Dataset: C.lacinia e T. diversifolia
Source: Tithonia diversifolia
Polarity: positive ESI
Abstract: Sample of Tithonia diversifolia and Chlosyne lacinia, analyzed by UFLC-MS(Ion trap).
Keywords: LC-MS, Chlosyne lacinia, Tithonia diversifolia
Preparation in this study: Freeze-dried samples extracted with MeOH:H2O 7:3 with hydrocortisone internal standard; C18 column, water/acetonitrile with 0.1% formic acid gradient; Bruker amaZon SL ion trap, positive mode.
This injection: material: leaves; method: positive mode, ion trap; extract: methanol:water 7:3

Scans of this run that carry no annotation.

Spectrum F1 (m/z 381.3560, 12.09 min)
    163.1449/102
    167.1629/280
    181.1590/266
    189.2044/113
    197.2089/303
    199.1918/240
    201.1617/144
    215.1792/891
    225.1870/348
    233.2417/293
    243.1728/889
    261.1956/999
    275.1756/191
    279.1901/453

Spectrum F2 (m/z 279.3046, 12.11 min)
    149.0843/333
    187.1826/115
    191.1705/78
    201.2087/85
    205.0887/472
    215.2380/67
    219.1255/999
    233.1728/124
    243.2292/52
    247.2421/45
    261.1888/92

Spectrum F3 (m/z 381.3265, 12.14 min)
    161.1192/117
    165.1031/99
    167.1546/92
    169.2014/128
    187.2106/136
    197.1951/327
    199.1990/171
    201.1383/134
    215.1789/632
    225.2307/181
    233.1860/88
    243.1788/967
    261.1881/999
    279.2285/252

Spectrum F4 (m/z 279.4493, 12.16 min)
    149.1093/426
    196.1172/44
    197.2381/62
    201.1188/215
    204.8183/47
    205.1655/297
    215.1753/105
    219.1176/999
    223.1173/56
    243.1968/45
    261.2396/192

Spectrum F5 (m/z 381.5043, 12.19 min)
    173.1695/133
    187.2380/166
    197.1848/315
    199.1234/156
    201.1468/164
    215.1831/511
    225.1785/270
    233.2358/227
    243.1876/999
    247.1738/97
    261.1979/747
    275.2070/358
    279.2012/353
    363.2443/130

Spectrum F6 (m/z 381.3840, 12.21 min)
    169.1786/141
    179.1230/148
    187.2095/275
    197.1253/250
    199.1669/97
    201.1673/209
    215.1577/561
    225.1995/164
    233.1861/151
    243.1881/816
    261.1813/999
    275.1844/154
    279.1890/256
    363.1741/109

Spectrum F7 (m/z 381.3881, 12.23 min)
    161.1958/175
    167.1451/208
    169.2007/214
    181.2227/287
    187.1895/188
    197.2050/321
    201.1157/181
    215.2233/830
    225.1951/232
    233.2037/232
    243.1548/962
    261.1858/999
    275.1914/210
    279.2010/366

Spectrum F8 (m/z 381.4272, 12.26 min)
    167.2108/110
    169.2021/118
    181.1898/165
    187.1934/116
    197.1954/265
    199.1955/111
    201.1391/128
    215.1715/563
    225.1359/285
    233.1366/106
    243.1642/680
    261.1909/999
    275.2141/125
    279.1790/225

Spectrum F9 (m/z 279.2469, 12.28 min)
    149.1080/374
    197.0952/51
    201.1078/115
    205.1528/243
    219.1395/999
    223.1481/43
    243.1095/55
    261.2267/60

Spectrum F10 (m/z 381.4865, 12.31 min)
    169.1361/114
    173.2058/132
    181.1167/127
    187.1894/214
    197.2112/246
    201.1497/299
    215.1817/533
    217.1733/159
    225.2149/198
    243.1665/999
    261.1697/893
    275.2036/160
    279.1634/422
    363.2576/240

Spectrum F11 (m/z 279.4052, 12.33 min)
    149.1297/714
    201.1510/136
    205.1473/390
    219.1033/999
    261.2438/73

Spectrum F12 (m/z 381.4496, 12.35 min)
    167.1804/225
    179.1532/138
    181.2338/209
    187.2298/231
    197.2037/160
    201.2114/229
    215.1950/476
    217.1939/161
    225.2028/339
    233.2287/186
    243.1760/999
    261.1685/897
    275.1527/274
    279.2317/262

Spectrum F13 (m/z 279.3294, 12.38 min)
    149.1154/413
    201.1752/124
    204.8862/47
    205.1616/191
    217.2511/61
    219.1227/999
    243.0916/66
    251.1215/41

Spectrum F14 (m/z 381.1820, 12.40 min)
    169.2033/256
    171.1983/264
    173.1855/238
    187.1540/171
    197.1263/485
    201.1825/301
    215.1716/511
    225.2174/308
    233.2157/185
    243.1935/999
    261.1834/663
    275.1989/344
    279.2047/410
    293.1855/213

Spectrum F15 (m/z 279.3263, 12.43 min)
    149.1249/986
    191.2259/51
    201.0722/128
    205.1377/349
    219.1325/999
    246.1571/104
    261.1197/107
    261.2953/51

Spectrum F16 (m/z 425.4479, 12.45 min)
    181.2028/405
    199.1687/356
    207.1984/176
    209.1675/240
    217.2308/135
    227.2103/456
    231.2191/136
    241.2042/279
    245.1681/335
    259.2401/362
    277.2228/999
    337.2265/152
    365.2769/498
    407.2667/168

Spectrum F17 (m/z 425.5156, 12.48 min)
    181.1809/567
    199.1761/367
    207.2650/198
    209.1634/235
    227.1783/462
    231.1999/193
    241.2237/329
    245.1690/260
    259.2159/500
    277.2002/999
    319.2220/212
    337.2237/231
    365.2760/301
    381.3235/230

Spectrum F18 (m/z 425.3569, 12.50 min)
    181.2173/275
    199.1859/166
    207.2181/99
    217.2371/125
    227.2032/196
    241.1859/164
    245.1689/378
    259.2150/469
    277.2082/999
    289.0917/183
    319.2015/121
    337.2131/129
    365.2399/346
    381.2858/176

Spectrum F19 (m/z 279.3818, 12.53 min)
    149.0791/516
    169.2106/67
    173.1248/54
    201.1202/156
    205.1325/227
    215.1802/66
    219.1026/999
    223.0875/55
    261.1890/174

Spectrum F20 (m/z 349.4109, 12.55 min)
    215.1898/64
    233.1969/116
    243.1746/85
    261.1757/210
    279.1951/999

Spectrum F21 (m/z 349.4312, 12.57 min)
    215.1817/170
    233.1927/97
    243.1844/136
    261.2073/159
    279.1714/999

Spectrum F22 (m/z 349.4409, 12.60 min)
    215.1846/131
    233.2039/118
    243.1671/124
    261.1974/197
    279.1837/999

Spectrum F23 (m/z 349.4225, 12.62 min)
    215.1716/91
    233.2226/88
    243.1953/114
    261.1793/246
    279.1682/999

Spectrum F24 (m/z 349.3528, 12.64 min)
    197.1673/41
    215.1655/114
    233.1927/66
    243.1695/134
    261.1508/207
    279.2053/999

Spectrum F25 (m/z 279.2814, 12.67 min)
    149.1275/741
    185.0856/48
    187.1203/104
    200.2107/46
    201.1542/152
    204.7847/43
    205.1186/349
    215.2428/156
    219.1497/999
    243.1565/81
    261.1374/278

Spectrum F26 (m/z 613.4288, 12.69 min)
    229.2393/585
    289.1479/90
    307.1487/76
    553.3066/217
    611.4567/142
    611.8075/127
    613.4282/999

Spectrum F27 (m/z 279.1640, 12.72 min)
    149.1329/769
    187.1795/48
    189.1216/83
    197.1790/56
    201.2071/119
    203.2108/47
    204.8273/96
    205.1619/204
    219.1156/999
    223.0544/56
    225.1319/68

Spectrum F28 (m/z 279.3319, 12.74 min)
    149.1583/447
    187.1160/64
    201.1194/224
    205.1319/394
    219.1016/999
    223.2109/46
    261.2070/62

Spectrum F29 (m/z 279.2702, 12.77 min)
    149.1214/505
    201.1156/148
    205.1127/139
    219.1087/999
    223.1250/47

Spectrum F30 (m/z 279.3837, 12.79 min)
    149.1303/688
    201.1446/345
    205.1160/564
    215.1946/92
    219.1264/999
    243.2294/67
    261.2664/75

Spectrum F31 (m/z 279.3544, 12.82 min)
    149.1437/999
    167.0857/53
    201.2083/120
    205.1633/373
    219.1278/944
    220.0544/54
    223.2326/86
    261.1590/165

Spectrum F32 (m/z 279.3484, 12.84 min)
    149.1227/801
    201.1460/122
    204.8228/89
    205.1377/306
    219.1611/999
    233.2499/46

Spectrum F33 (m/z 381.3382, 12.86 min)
    169.2045/170
    171.1743/171
    179.1441/175
    181.1596/176
    197.1637/251
    201.1371/276
    215.1638/667
    225.1499/390
    233.1362/166
    243.1688/999
    261.1846/788
    275.1784/236
    293.1920/185
    363.1907/233

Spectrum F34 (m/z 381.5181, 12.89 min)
    161.1459/111
    163.1761/119
    181.1192/144
    187.2208/110
    197.1414/277
    201.1609/183
    215.1819/559
    225.1817/290
    233.1657/153
    243.1921/999
    247.2165/122
    261.1931/937
    275.2257/299
    363.2377/408

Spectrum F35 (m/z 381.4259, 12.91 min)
    169.1931/112
    179.2040/252
    181.2063/205
    187.1613/140
    197.1540/330
    201.1517/336
    215.1663/568
    225.1829/254
    233.2285/127
    243.1670/999
    261.1747/865
    275.1862/290
    293.2013/176
    363.2770/251

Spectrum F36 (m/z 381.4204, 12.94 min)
    169.2073/104
    173.2027/108
    181.1575/204
    197.1799/284
    199.1784/120
    201.1566/187
    215.1723/539
    225.1490/245
    243.1854/999
    261.1991/922
    275.2097/174
    279.1265/103
    293.1796/179
    363.2417/361

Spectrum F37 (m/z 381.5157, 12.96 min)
    179.1147/135
    187.1855/197
    197.1801/275
    199.1670/150
    201.2267/119
    215.2007/699
    225.1616/321
    233.1770/118
    243.1820/981
    247.2226/113
    261.1733/999
    275.1715/240
    293.2627/211
    363.2213/347

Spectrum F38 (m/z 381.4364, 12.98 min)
    181.1134/103
    187.1492/110
    197.1913/265
    199.1770/178
    201.1839/168
    205.1536/125
    215.1733/665
    225.1783/196
    233.2143/184
    243.1656/959
    261.2101/999
    275.2097/314
    293.1917/196
    363.2421/404

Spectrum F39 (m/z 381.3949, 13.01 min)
    163.1196/155
    179.2005/157
    197.1699/469
    199.2154/149
    201.1644/196
    205.1284/161
    215.1664/507
    225.1885/263
    233.1735/134
    243.1721/828
    247.2150/142
    261.1893/999
    275.2016/280
    363.2477/277

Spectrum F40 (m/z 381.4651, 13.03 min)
    161.1668/92
    181.1703/326
    187.1739/129
    199.2237/126
    201.1963/207
    215.1900/623
    225.2081/236
    233.2353/93
    243.1936/999
    261.1921/826
    275.1801/163
    279.1473/99
    293.2064/86
    363.2538/291

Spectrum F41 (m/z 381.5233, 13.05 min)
    171.2055/114
    179.1685/121
    181.2026/152
    187.2034/118
    197.1492/300
    201.1921/224
    215.1956/496
    225.1856/268
    233.2380/388
    243.1797/999
    261.2255/780
    275.1897/397
    293.1745/134
    363.2582/118

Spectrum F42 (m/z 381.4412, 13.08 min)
    163.2054/135
    169.1931/137
    183.1537/160
    197.1337/224
    199.1633/199
    201.1414/223
    205.2139/129
    215.1851/532
    225.1275/304
    243.1787/999
    247.2432/131
    261.2156/799
    275.2041/185
    363.2735/217

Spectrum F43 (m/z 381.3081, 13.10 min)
    171.2023/135
    181.1850/276
    197.2400/442
    201.2007/262
    205.1390/153
    215.1908/684
    225.2000/371
    229.1631/133
    243.1981/999
    247.1526/139
    261.1975/836
    275.1948/381
    279.2366/140
    363.2502/249

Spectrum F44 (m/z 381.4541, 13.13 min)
    163.1865/162
    181.1638/226
    187.1742/110
    197.1814/233
    201.1213/144
    215.1719/681
    225.1642/430
    233.1974/185
    243.1808/999
    247.2631/103
    261.1781/796
    275.1896/265
    293.1240/209
    363.2119/169

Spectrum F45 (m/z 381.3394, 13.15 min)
    169.1564/79
    179.2049/134
    181.1963/155
    197.1775/224
    199.1755/202
    201.2350/187
    215.1901/458
    225.1796/202
    233.1504/98
    243.1650/999
    261.2014/619
    275.2243/178
    293.1730/114
    349.1995/84

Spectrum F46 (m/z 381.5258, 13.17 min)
    173.1924/100
    179.1157/141
    181.1593/352
    187.1774/167
    199.1688/173
    201.1302/171
    215.1967/714
    225.1676/373
    229.2248/89
    233.2098/159
    243.1870/999
    261.1741/871
    275.1797/307
    363.2326/242

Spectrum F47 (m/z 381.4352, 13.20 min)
    169.2032/205
    181.1973/375
    187.2175/156
    197.1661/348
    199.2071/141
    201.1828/205
    215.1852/645
    225.1393/303
    233.1890/124
    243.1708/999
    261.1791/830
    275.1737/215
    293.1548/239
    363.2850/149

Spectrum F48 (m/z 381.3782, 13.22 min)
    169.1735/318
    173.1741/160
    187.1837/414
    197.1459/330
    199.2115/196
    201.1695/381
    215.2037/794
    225.1761/438
    233.1302/430
    243.1706/999
    261.2101/830
    275.1961/599
    293.2394/151
    363.2142/242

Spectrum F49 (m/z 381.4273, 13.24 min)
    163.2022/90
    181.1965/294
    187.2110/94
    197.1851/330
    201.1175/214
    215.1828/595
    217.1792/85
    225.1565/301
    243.1693/999
    257.1887/177
    261.2011/794
    275.2244/214
    293.1842/134
    363.2740/233

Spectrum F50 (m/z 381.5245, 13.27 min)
    171.1208/130
    181.1841/224
    187.2175/139
    197.1594/392
    199.1701/104
    201.0881/109
    215.1806/467
    225.1529/213
    229.2410/112
    233.1606/113
    243.1758/999
    247.1836/124
    261.2047/687
    275.1952/424

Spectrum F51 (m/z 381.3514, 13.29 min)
    173.1674/94
    179.2104/98
    187.2189/120
    197.1796/223
    199.2055/132
    201.1418/127
    215.1457/536
    225.1716/345
    233.2137/129
    243.1582/999
    247.2442/79
    261.1828/586
    275.1684/275
    363.2464/170

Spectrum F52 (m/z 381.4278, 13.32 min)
    133.1648/93
    161.0948/100
    173.2159/94
    181.1696/242
    197.2030/303
    199.1378/94
    201.1528/200
    215.2379/528
    217.2332/97
    225.1917/240
    243.1639/999
    261.1595/741
    275.2234/300
    293.2376/182

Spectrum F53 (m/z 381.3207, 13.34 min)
    147.1385/111
    173.1066/114
    181.1617/387
    197.1863/246
    201.1256/293
    215.2239/919
    225.1212/263
    233.1745/194
    243.1892/999
    261.1824/724
    275.1440/270
    293.2381/123
    346.2234/153
    363.2326/263

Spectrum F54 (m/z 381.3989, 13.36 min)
    181.2134/187
    197.1920/276
    199.1894/141
    201.2451/168
    215.1586/538
    225.1436/253
    233.2073/157
    243.1740/999
    247.1559/98
    261.1629/553
    275.1974/398
    279.2208/103
    293.2048/116
    363.2705/165

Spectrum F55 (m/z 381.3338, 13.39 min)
    163.1552/144
    179.1902/150
    181.1095/146
    197.1998/307
    199.1975/226
    201.1556/310
    215.2127/650
    225.1248/239
    233.2133/176
    243.1554/999
    261.1830/717
    275.2690/234
    346.2254/123
    363.3041/212

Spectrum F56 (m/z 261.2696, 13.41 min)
    155.1170/49
    197.1513/121
    199.1758/111
    201.1911/277
    203.1320/63
    215.1839/999
    217.2333/62
    225.1152/117
    243.1451/997

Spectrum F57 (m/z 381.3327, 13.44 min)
    163.1644/165
    169.1597/173
    179.1869/170
    181.1642/408
    197.1144/139
    201.1592/231
    215.1784/640
    225.1454/300
    229.1345/116
    243.1605/999
    261.2144/692
    275.1692/285
    346.2766/169
    363.2168/150

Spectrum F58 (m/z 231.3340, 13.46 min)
    91.1152/42
    117.1438/49
    143.1711/59
    157.1490/310
    161.0936/52
    163.0230/72
    174.9950/52
    175.2257/94
    185.2037/999
    187.1756/84
    189.2201/101
    195.1785/380
    198.1482/40
    213.1855/429

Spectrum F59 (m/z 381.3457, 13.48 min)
    163.1665/112
    169.2106/97
    173.1659/148
    181.1845/260
    183.2250/128
    197.1639/329
    199.2128/111
    215.1828/667
    225.1285/402
    243.1586/999
    247.1771/206
    261.1705/699
    275.2213/182
    293.2236/165

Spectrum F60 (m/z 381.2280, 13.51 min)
    161.1878/144
    169.1949/225
    181.2217/265
    187.1764/164
    197.1272/375
    199.2302/154
    201.1513/150
    215.2039/519
    225.1905/216
    233.2053/235
    243.1609/999
    261.1859/940
    275.1819/200
    363.2536/144

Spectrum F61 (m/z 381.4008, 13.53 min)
    133.1768/203
    169.1450/354
    179.1409/267
    181.1718/262
    187.2090/423
    197.1853/477
    201.1845/300
    215.2124/916
    225.1750/278
    243.1657/999
    261.1675/919
    275.2270/445
    293.1761/233
    363.3212/306

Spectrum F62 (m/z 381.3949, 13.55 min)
    161.1280/117
    163.1874/147
    173.1292/121
    179.1602/148
    181.1917/229
    197.1677/552
    201.1479/176
    215.1528/599
    225.1529/382
    243.1501/999
    247.2245/159
    261.1789/851
    275.1784/360
    293.1753/162

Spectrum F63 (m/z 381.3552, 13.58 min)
    169.1732/145
    179.1293/276
    181.1596/283
    197.1413/358
    199.1181/170
    201.1211/149
    215.2061/654
    225.1711/620
    233.1591/181
    243.1838/935
    261.1759/999
    275.1768/322
    279.1532/156
    293.1846/183

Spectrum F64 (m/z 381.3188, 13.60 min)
    173.1458/195
    181.1632/272
    197.1760/412
    199.2162/181
    201.1679/150
    215.1259/572
    225.1846/422
    233.1908/212
    243.1881/894
    247.2022/210
    261.1837/999
    275.2052/441
    279.1732/190
    293.1738/157

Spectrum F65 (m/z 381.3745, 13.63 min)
    157.1674/243
    173.1757/228
    179.1896/213
    181.1453/316
    187.1818/262
    197.1858/343
    199.1950/229
    201.1619/133
    215.1922/501
    225.1183/215
    243.2046/976
    247.2331/148
    261.1579/999
    275.1981/157

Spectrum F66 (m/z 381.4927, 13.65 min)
    163.1924/160
    181.1829/258
    187.2217/140
    197.1962/427
    199.2121/280
    201.1443/215
    215.1936/766
    217.1160/149
    225.1543/352
    243.1717/999
    247.1853/125
    261.1825/925
    275.2486/379
    293.1824/129

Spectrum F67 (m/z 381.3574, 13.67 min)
    169.1967/120
    179.1386/121
    181.0958/223
    187.1599/245
    197.1984/359
    199.2107/163
    201.1657/148
    215.1807/694
    225.1872/342
    243.2000/999
    261.2042/960
    275.1994/190
    293.1871/150
    363.3280/113

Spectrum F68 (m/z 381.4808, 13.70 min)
    159.1913/114
    169.1734/100
    181.1504/186
    187.1887/141
    197.1408/307
    199.1704/122
    201.1715/255
    215.2064/570
    225.1712/273
    233.1654/85
    243.1369/999
    261.1970/630
    275.1634/176
    363.2655/112

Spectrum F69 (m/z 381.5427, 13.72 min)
    161.1818/140
    181.1608/252
    187.2081/122
    197.1785/577
    199.1815/132
    201.1991/148
    215.2010/662
    225.1136/341
    233.1897/122
    243.1955/999
    261.1956/789
    275.1983/460
    293.2128/155
    363.3167/147

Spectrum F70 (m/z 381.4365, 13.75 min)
    161.2065/171
    173.1332/223
    181.1833/266
    197.1756/486
    199.2459/178
    201.2081/267
    215.2041/604
    217.1774/171
    225.1770/571
    233.2286/181
    243.1799/941
    261.1781/999
    275.1599/381
    293.2043/208

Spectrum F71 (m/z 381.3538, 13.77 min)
    149.1471/137
    159.1861/108
    181.1767/302
    197.1493/366
    199.1982/169
    201.1961/235
    215.2019/570
    225.1857/285
    229.1491/107
    243.2101/999
    261.1487/797
    275.1823/265
    279.2629/148
    293.2663/160

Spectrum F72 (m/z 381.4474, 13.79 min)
    171.2108/125
    173.1252/102
    179.1066/103
    181.1813/133
    197.1859/272
    199.1634/154
    201.1808/255
    215.1609/515
    225.1637/209
    243.1999/645
    247.1774/113
    261.1776/999
    275.2294/292
    279.1277/171

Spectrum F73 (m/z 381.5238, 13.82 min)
    171.1387/121
    179.1711/137
    181.1714/301
    187.2149/141
    197.1658/390
    199.1970/207
    215.1901/685
    217.1745/111
    225.1849/369
    243.1632/999
    261.1868/961
    275.1580/249
    279.1882/259
    293.1948/116

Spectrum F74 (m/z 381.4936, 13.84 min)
    161.1671/137
    171.2090/150
    181.1861/227
    187.1730/142
    197.1642/342
    199.1924/171
    215.2244/682
    225.1984/402
    233.1669/148
    243.1732/999
    261.1818/957
    275.1716/320
    279.2184/152
    293.2213/179

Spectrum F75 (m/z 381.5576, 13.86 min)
    181.2036/329
    187.1751/182
    197.1765/449
    199.1926/207
    201.1696/229
    205.1757/150
    215.1744/642
    225.1634/408
    243.1943/999
    247.1646/240
    261.1701/964
    275.2232/251
    293.2318/187
    363.2531/179

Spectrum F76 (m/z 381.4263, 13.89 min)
    169.1945/228
    173.1938/166
    179.1867/121
    181.1913/222
    197.1508/465
    199.1707/192
    201.1887/120
    215.1660/669
    225.1586/297
    243.1504/930
    247.2018/107
    261.1999/999
    275.1612/199
    293.1588/266

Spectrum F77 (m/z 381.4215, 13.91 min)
    161.1594/130
    163.1789/108
    169.1970/183
    173.2150/113
    181.1562/375
    197.1796/388
    201.1864/159
    215.1990/443
    225.1881/210
    233.1698/95
    243.1756/999
    261.1852/871
    275.2273/180
    279.1999/163

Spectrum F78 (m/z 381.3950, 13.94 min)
    169.1517/120
    173.2242/149
    181.1944/274
    187.1917/196
    197.1660/353
    199.1954/117
    201.2587/150
    215.1751/483
    225.2135/206
    243.1558/999
    247.1728/147
    261.2137/732
    275.2145/190
    279.1856/123

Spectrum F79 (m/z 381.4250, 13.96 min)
    135.1596/98
    169.1694/106
    179.1952/97
    181.1455/202
    197.1549/375
    199.1222/96
    201.1562/238
    215.2198/469
    225.1997/287
    243.1875/999
    247.2084/116
    261.2051/678
    275.1816/377
    331.2343/109

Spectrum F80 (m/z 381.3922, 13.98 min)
    169.2053/316
    173.2049/124
    181.1670/377
    187.1823/209
    197.1755/430
    199.1537/133
    201.1328/210
    215.1937/699
    225.1772/394
    243.1738/999
    247.2117/125
    261.1609/834
    275.1936/452
    363.3173/131

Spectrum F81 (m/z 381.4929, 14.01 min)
    163.1542/116
    181.1487/212
    187.1653/127
    197.1773/325
    199.1853/161
    201.1817/207
    215.1978/685
    225.1706/361
    233.2113/144
    243.1637/999
    261.1878/437
    275.1918/202
    279.1820/180
    293.2241/192

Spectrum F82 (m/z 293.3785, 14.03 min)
    151.1947/57
    187.2391/188
    205.2196/58
    215.2525/259
    233.2129/999

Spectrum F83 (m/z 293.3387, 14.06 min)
    151.1005/40
    187.2203/259
    215.1992/238
    233.2243/999

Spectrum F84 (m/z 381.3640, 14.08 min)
    149.1226/107
    169.2130/106
    173.2084/207
    179.1649/131
    197.1789/510
    199.2435/175
    201.1403/186
    205.1392/101
    215.1737/637
    225.1906/490
    243.1927/999
    261.2232/642
    275.2211/257
    293.2030/170

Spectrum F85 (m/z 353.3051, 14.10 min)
    159.1942/90
    171.2054/52
    173.2085/207
    181.1351/57
    183.1678/349
    187.1790/184
    189.2393/71
    201.2378/575
    205.1166/76
    211.2077/250
    219.2006/290
    229.1877/999
    247.2103/820
    265.1968/759

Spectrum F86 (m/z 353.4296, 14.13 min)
    145.1927/110
    149.1797/64
    159.1458/104
    161.1961/81
    171.1736/107
    173.2227/204
    187.1091/176
    201.2269/567
    205.1773/84
    211.2279/262
    219.2222/299
    229.1812/999
    247.2080/802
    265.2300/757

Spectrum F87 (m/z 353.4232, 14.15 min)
    147.1882/75
    155.1686/76
    173.1765/157
    181.2127/46
    183.1522/219
    185.1665/76
    187.2334/116
    193.2440/41
    201.2034/525
    211.2300/212
    219.2225/229
    229.2132/999
    247.1822/702
    265.1959/813

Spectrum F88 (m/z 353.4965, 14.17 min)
    143.1726/145
    151.1196/78
    159.1732/76
    173.1767/59
    177.1917/98
    183.1302/188
    187.1399/174
    191.1869/149
    201.2163/633
    211.1727/194
    219.2072/324
    229.1979/999
    247.1976/612
    265.1899/840

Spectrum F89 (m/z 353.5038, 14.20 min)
    131.1058/58
    149.1970/59
    151.1543/65
    159.1810/98
    173.1775/132
    183.2192/174
    187.2130/98
    201.2065/423
    205.1777/74
    211.1758/168
    219.2104/293
    229.1784/999
    247.2050/963
    265.2055/719

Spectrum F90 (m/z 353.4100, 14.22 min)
    147.1659/65
    151.1101/102
    159.1845/195
    173.1804/229
    177.1873/61
    179.1794/50
    183.2285/359
    187.1613/86
    201.2079/564
    211.1444/113
    219.2106/173
    229.2022/999
    247.2014/860
    265.1719/935

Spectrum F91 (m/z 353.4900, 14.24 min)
    149.1757/62
    165.1677/62
    169.1809/54
    173.1980/144
    183.2127/318
    185.2110/64
    187.1704/143
    191.1374/45
    201.2209/477
    211.1324/200
    219.2689/222
    229.1696/999
    247.2312/847
    265.1977/742
